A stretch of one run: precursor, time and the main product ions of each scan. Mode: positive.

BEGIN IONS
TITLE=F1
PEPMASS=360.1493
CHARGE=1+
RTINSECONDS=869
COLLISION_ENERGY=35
126.968 6
162.852 5
180.088 7
198.057 6
288.886 19
307.117 9
324.168 13
324.993 100
341.393 11
342.308 15
343.000 58
END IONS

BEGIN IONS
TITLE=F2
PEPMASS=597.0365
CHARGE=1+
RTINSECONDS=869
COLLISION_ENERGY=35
374.990 10
397.051 4
416.383 5
417.149 100
433.979 15
435.114 90
END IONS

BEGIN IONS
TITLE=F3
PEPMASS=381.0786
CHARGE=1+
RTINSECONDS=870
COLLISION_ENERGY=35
201.055 23
218.988 27
275.082 13
319.013 9
335.733 9
337.058 5
345.041 12
363.035 100
END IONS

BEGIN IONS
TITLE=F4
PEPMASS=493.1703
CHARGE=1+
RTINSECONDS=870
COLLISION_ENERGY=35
151.084 100
475.060 9
END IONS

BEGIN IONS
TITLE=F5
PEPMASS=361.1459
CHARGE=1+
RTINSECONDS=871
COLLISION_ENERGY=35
127.077 6
144.984 5
163.097 6
199.130 4
276.803 5
288.941 19
306.917 13
324.241 16
324.893 100
325.971 11
342.340 23
342.954 77
343.950 7
END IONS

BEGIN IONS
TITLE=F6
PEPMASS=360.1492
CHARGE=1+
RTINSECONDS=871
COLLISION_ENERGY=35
144.992 5
162.870 6
180.101 6
198.132 5
258.809 6
289.114 15
307.042 12
324.865 100
342.278 5
342.956 58
END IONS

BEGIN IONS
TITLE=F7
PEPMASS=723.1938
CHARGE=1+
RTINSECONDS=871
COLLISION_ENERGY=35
261.117 100
274.998 10
500.966 18
523.147 10
531.010 61
561.120 10
609.119 23
625.300 49
632.823 19
END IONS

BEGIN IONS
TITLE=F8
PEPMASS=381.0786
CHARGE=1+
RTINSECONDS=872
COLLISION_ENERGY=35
201.089 24
219.005 23
249.005 4
274.996 15
290.972 4
319.110 12
336.026 12
337.007 6
345.125 12
362.986 100
END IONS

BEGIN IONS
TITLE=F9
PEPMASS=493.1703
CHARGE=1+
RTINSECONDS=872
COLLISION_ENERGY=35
151.073 100
END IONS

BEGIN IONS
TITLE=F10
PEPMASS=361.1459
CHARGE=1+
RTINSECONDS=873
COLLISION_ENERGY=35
127.034 5
162.954 5
181.025 6
199.015 5
276.932 6
288.929 20
306.967 10
324.211 21
324.956 100
326.033 9
342.250 18
342.943 81
343.866 7
END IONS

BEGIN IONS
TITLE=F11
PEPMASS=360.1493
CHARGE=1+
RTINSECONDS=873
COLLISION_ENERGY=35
126.959 5
163.067 5
180.075 6
198.113 6
259.229 4
276.782 7
288.920 19
307.001 13
324.075 11
324.874 100
341.753 12
342.353 5
342.967 62
END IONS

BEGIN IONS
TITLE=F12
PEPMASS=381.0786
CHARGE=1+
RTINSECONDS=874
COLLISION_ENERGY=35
201.067 20
219.052 15
275.084 11
318.971 11
336.113 5
337.012 7
344.994 11
363.116 100
END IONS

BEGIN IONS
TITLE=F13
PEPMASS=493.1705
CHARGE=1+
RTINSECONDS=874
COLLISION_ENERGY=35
150.994 100
475.038 7
END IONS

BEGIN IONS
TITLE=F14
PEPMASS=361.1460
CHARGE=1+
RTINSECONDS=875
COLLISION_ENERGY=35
127.048 6
144.996 5
163.056 5
199.136 4
276.706 8
288.917 20
306.884 11
324.169 22
324.956 100
326.047 8
342.285 12
342.972 95
343.966 8
END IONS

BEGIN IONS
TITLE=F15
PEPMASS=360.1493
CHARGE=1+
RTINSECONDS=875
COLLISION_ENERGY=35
127.102 4
145.012 5
163.046 5
179.983 5
198.066 8
289.089 12
306.872 13
324.125 21
324.973 100
341.376 10
342.849 78
END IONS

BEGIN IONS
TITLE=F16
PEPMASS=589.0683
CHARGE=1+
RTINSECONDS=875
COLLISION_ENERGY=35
277.073 14
306.971 25
319.116 5
337.136 6
367.017 24
390.968 14
397.058 22
409.186 57
427.077 100
571.084 8
END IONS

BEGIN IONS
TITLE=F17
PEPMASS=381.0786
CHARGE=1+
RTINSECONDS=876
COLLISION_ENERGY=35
200.905 20
219.083 20
274.928 10
277.095 5
318.967 11
336.080 5
337.099 7
345.097 12
362.997 100
END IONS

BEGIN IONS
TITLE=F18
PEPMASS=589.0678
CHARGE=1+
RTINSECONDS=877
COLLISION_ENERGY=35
277.071 15
307.006 24
319.106 5
337.099 6
367.091 21
391.047 13
397.161 22
409.052 61
427.060 100
571.016 7
END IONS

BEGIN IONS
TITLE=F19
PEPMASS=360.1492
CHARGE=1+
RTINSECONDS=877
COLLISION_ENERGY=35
126.987 6
144.936 5
162.893 7
198.105 6
258.939 6
276.728 6
288.994 20
307.042 10
324.277 22
325.028 100
342.879 69
END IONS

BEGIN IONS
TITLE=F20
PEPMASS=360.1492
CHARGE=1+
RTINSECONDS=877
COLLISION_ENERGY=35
162.988 5
181.050 5
198.959 5
258.956 5
276.855 5
288.869 19
306.913 13
324.291 23
324.910 100
326.007 7
342.288 16
342.952 83
343.928 6
END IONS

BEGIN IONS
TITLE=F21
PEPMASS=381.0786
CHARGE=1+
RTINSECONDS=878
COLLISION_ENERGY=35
200.976 23
218.984 22
275.122 8
319.055 10
336.185 5
337.032 7
344.928 18
363.066 100
END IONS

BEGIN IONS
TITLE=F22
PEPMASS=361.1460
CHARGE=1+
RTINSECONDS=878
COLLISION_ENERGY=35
126.992 5
144.964 6
162.992 6
181.081 4
199.033 5
288.924 18
306.876 13
324.306 29
324.953 90
325.974 8
342.838 100
344.013 6
END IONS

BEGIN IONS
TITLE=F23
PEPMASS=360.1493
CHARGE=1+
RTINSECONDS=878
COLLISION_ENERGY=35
126.991 4
162.925 5
180.180 5
198.064 5
289.113 12
307.033 7
324.852 100
341.328 7
342.828 57
END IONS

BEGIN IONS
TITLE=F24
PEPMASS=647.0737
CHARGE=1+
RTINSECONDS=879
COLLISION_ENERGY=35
421.033 14
439.047 100
455.164 55
END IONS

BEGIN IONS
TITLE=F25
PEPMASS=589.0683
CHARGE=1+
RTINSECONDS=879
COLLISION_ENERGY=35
276.997 13
307.043 24
337.098 7
367.006 22
391.028 13
397.087 23
409.074 60
427.101 100
571.321 5
END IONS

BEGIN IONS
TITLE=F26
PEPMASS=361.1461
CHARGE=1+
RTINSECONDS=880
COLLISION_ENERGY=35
126.990 6
162.995 4
181.079 5
258.908 6
276.325 4
288.989 15
306.788 12
324.288 23
324.923 100
325.986 8
342.071 10
342.903 86
343.994 7
END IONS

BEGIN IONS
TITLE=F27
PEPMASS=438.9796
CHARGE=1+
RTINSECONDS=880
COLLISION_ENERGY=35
333.128 7
377.144 4
394.076 23
395.042 5
402.976 10
421.009 100
END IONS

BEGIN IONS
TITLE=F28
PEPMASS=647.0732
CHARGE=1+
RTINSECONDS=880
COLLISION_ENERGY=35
421.023 11
439.019 100
454.097 5
455.132 45
END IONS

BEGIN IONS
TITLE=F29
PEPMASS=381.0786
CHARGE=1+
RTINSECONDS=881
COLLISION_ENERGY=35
201.087 17
218.992 26
275.032 9
319.065 7
345.050 7
362.951 100
363.690 4
END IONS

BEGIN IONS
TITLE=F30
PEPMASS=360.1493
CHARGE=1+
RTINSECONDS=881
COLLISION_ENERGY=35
127.088 4
162.802 5
180.076 4
198.092 5
276.954 4
289.042 14
307.093 7
324.891 100
341.393 8
342.182 9
342.879 65
END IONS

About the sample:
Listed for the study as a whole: Petroselinum crispum, blank sample
Instrument: LTQ-FT (Thermo Fisher Scientific)
Sample: treatment: cultivation shelf grown, 15N labeled; cultivar: Paramount; tissue: root
Dataset: LC-MS analysis of parsley
Accession: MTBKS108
